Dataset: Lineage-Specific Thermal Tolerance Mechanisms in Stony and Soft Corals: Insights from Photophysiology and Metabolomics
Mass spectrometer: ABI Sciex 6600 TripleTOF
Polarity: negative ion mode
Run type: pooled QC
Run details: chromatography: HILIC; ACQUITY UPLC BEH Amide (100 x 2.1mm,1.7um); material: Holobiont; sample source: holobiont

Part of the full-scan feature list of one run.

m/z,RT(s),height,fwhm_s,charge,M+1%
342.996,20,4.3e7,3,3,37
510.015,20,4.2e7,3,2,62
491.001,20,3.5e7,3,2,35
479.039,20,3.5e7,3,2,38
491.999,20,3.4e7,3,-,-
352.984,20,3.4e7,4,3,64
356.313,20,3.3e7,3,3,41
319.024,20,3.3e7,3,3,42
518.002,20,3.0e7,3,2,44
492.997,20,3.0e7,3,2,50
411.897,20,2.9e7,3,-,-
801.171,20,2.9e7,3,1,34
511.013,20,2.8e7,3,2,37
414.394,20,2.7e7,3,-,-
482.034,20,2.7e7,3,2,34
355.981,20,2.7e7,3,-,-
424.087,20,2.1e7,3,2,49
727.218,20,2.1e7,3,1,45
845.148,20,2.0e7,3,1,36
493.996,20,2.0e7,3,1,43
517.004,20,1.8e7,3,2,33
321.020,20,1.7e7,4,3,56
332.062,20,1.7e7,2,-,-
508.018,20,1.6e7,3,-,-
308.376,20,1.6e7,3,-,-
354.981,20,1.6e8,3,3,43
319.689,20,5.1e7,3,3,39
421.072,20,4.6e7,3,2,47
423.069,20,4.3e7,3,2,40
333.646,20,4.0e7,3,3,43
342.330,20,3.3e7,3,3,69
443.005,20,3.2e7,3,2,32
309.040,20,3.0e7,3,3,51
343.661,20,2.9e7,3,3,35
247.101,20,2.5e7,3,-,-
254.109,20,2.1e7,3,-,-
309.706,20,1.7e7,3,-,-
253.101,20,1.6e7,3,-,-
293.078,21,3.3e8,3,1,14
476.982,21,1.6e8,3,-,-
478.979,21,1.1e8,3,-,-
731.244,21,9.4e7,3,-,-
474.985,21,9.0e7,3,1,16
260.068,21,7.9e7,3,1,12
733.241,21,7.4e7,3,1,36
510.943,21,5.5e7,3,-,-
512.940,21,4.2e7,3,-,-
691.253,21,3.7e7,3,-,-
263.068,21,3.1e7,3,-,-
730.254,21,2.4e7,3,-,-
697.265,21,2.0e7,2,-,-
235.072,22,1.1e9,3,1,12
223.036,22,5.6e8,3,1,10
148.953,22,4.8e8,3,-,-
215.056,22,1.8e8,3,1,10
274.983,22,1.4e8,3,2,21
137.036,22,1.2e8,3,1,7
269.078,22,1.0e8,3,1,11
273.984,22,1.0e8,3,2,19
275.981,22,7.4e7,3,2,17
221.057,22,6.8e7,3,-,-
340.104,22,5.1e7,2,-,-
486.152,22,4.5e7,3,1,25
320.078,22,4.2e7,3,-,-
179.046,22,3.2e7,3,-,-
150.948,22,2.4e7,3,-,-
279.062,22,2.3e7,3,-,-
195.020,22,2.3e7,3,-,-
611.200,22,2.2e7,3,-,-
452.120,22,1.9e7,3,-,-
445.125,22,1.6e7,3,-,-
343.105,22,1.6e7,3,-,-
212.057,22,2.7e8,3,1,10
471.015,22,9.9e7,3,1,21
201.041,22,7.8e7,3,-,-
469.018,22,7.6e7,3,-,-
216.034,22,4.8e7,3,-,-
308.089,22,4.3e7,3,-,-
261.080,22,4.0e7,3,-,-
126.971,22,3.4e7,4,-,-
160.912,22,3.1e7,2,-,-
198.041,22,3.1e7,3,-,-
158.912,22,3.0e7,2,-,-
294.073,22,2.9e7,2,-,-
349.104,22,2.9e7,4,-,-
298.093,22,2.9e7,3,-,-
248.057,22,2.7e7,3,-,-
363.120,22,2.7e7,3,-,-
252.051,22,2.4e7,3,-,-
326.088,22,2.3e7,3,-,-
237.088,22,2.1e7,3,-,-
262.026,22,2.0e7,3,-,-
203.046,22,1.9e7,3,-,-
486.250,22,1.6e7,3,-,-
421.227,23,7.8e8,2,1,22
140.035,23,4.1e8,3,1,6
394.126,23,3.3e8,3,1,18
170.046,23,2.6e8,3,1,8
232.073,23,8.6e7,5,1,11
391.115,23,6.4e7,3,-,-
434.121,23,5.6e7,3,1,21
339.120,23,4.9e7,3,-,-
156.067,23,3.9e7,3,-,-
218.046,23,3.6e7,3,-,-
284.077,23,2.7e7,5,-,-
112.004,23,2.4e7,3,-,-
238.036,23,2.4e7,3,-,-
455.157,23,2.4e7,2,-,-
321.211,23,2.0e7,2,-,-
142.051,23,1.7e7,3,-,-
201.067,23,1.7e7,2,-,-
253.062,23,1.6e7,2,-,-
209.057,24,2.3e9,5,1,9
265.148,24,8.2e8,3,1,12
292.172,24,2.8e8,3,2,30
293.179,24,2.6e8,3,-,-
477.305,24,2.1e8,2,1,31
493.336,24,1.3e8,2,1,33
226.072,24,1.2e8,3,1,11
278.156,24,1.2e8,3,2,27
124.004,24,8.5e7,3,-,-
126.020,24,5.6e7,3,-,-
465.305,24,5.3e7,2,1,25
491.320,24,4.7e7,2,1,25
380.110,24,2.7e7,3,-,-
479.322,24,2.6e7,2,-,-
181.034,24,2.4e7,3,-,-
253.083,24,2.2e7,3,-,-
309.174,24,2.0e7,2,-,-
210.054,24,1.9e7,5,-,-
481.146,24,1.6e7,2,-,-
189.067,24,3.6e8,4,1,11
233.057,24,1.5e8,5,1,13
234.077,24,1.4e8,5,-,-
195.041,24,1.2e8,5,1,10
184.062,24,1.0e8,3,-,-
182.046,24,4.7e7,5,-,-
505.393,24,4.2e7,4,1,35
454.136,24,3.0e7,3,-,-
440.120,24,2.9e7,3,-,-
254.094,24,2.4e7,4,1,15
585.351,24,2.0e7,3,-,-
330.110,24,1.9e7,3,-,-
307.094,24,1.5e7,4,-,-
279.099,25,2.2e8,5,1,16
92.014,25,8.5e7,2,1,7
214.072,25,8.2e7,5,1,10
320.089,25,8.1e7,3,1,16
207.041,25,7.3e7,5,1,10
175.051,25,3.5e7,4,-,-
284.156,25,2.6e7,5,2,31
205.062,25,2.1e7,7,-,-
136.004,25,2.0e7,5,-,-
166.051,26,1.1e9,6,1,9
154.051,26,2.1e8,6,1,7
126.905,26,2.0e8,4,-,-
323.089,26,9.0e7,6,1,15
475.346,26,8.7e7,3,1,30
162.056,26,7.3e7,6,1,10
306.073,26,6.6e7,3,1,13
555.303,26,5.1e7,3,1,31
295.094,26,4.2e7,7,1,12
227.056,26,3.7e7,3,-,-
216.981,26,3.6e7,5,1,12
254.067,26,2.8e7,4,-,-
564.184,26,2.6e7,3,1,29
591.195,26,1.8e7,3,1,25
89.024,26,1.8e7,6,-,-
578.200,26,1.6e7,4,1,22
213.040,26,1.6e7,4,-,-
120.009,26,2.1e9,6,1,6
112.040,26,1.1e9,6,1,6
277.148,26,1.6e8,4,2,32
247.072,26,1.4e8,4,1,13
203.083,26,1.3e8,4,1,11
139.040,26,1.2e8,6,1,9
339.200,26,1.1e8,3,1,25
152.035,26,7.8e7,7,1,7
92.998,26,7.4e7,5,1,6
275.104,26,3.8e7,4,1,16
265.083,26,3.0e7,7,1,18
261.088,26,2.3e7,3,1,16
420.142,26,2.2e7,5,1,23
95.014,26,2.1e7,6,-,-
111.009,26,1.9e7,5,-,-
388.115,26,1.6e7,4,1,22
177.067,27,4.7e8,3,1,10
311.169,27,3.3e8,3,1,21
325.184,27,3.1e8,3,1,20
108.009,27,5.1e7,6,1,6
220.062,27,4.2e7,5,1,11
151.999,27,3.2e7,7,1,8
198.041,27,2.7e7,16,1,10
331.061,27,2.5e7,3,-,-
487.184,27,1.8e7,3,1,21
297.153,28,1.5e8,3,1,17
98.025,28,1.1e8,3,1,5
433.137,28,3.3e7,5,1,26
206.046,28,2.1e7,7,-,-
133.004,28,8.6e7,2,-,-
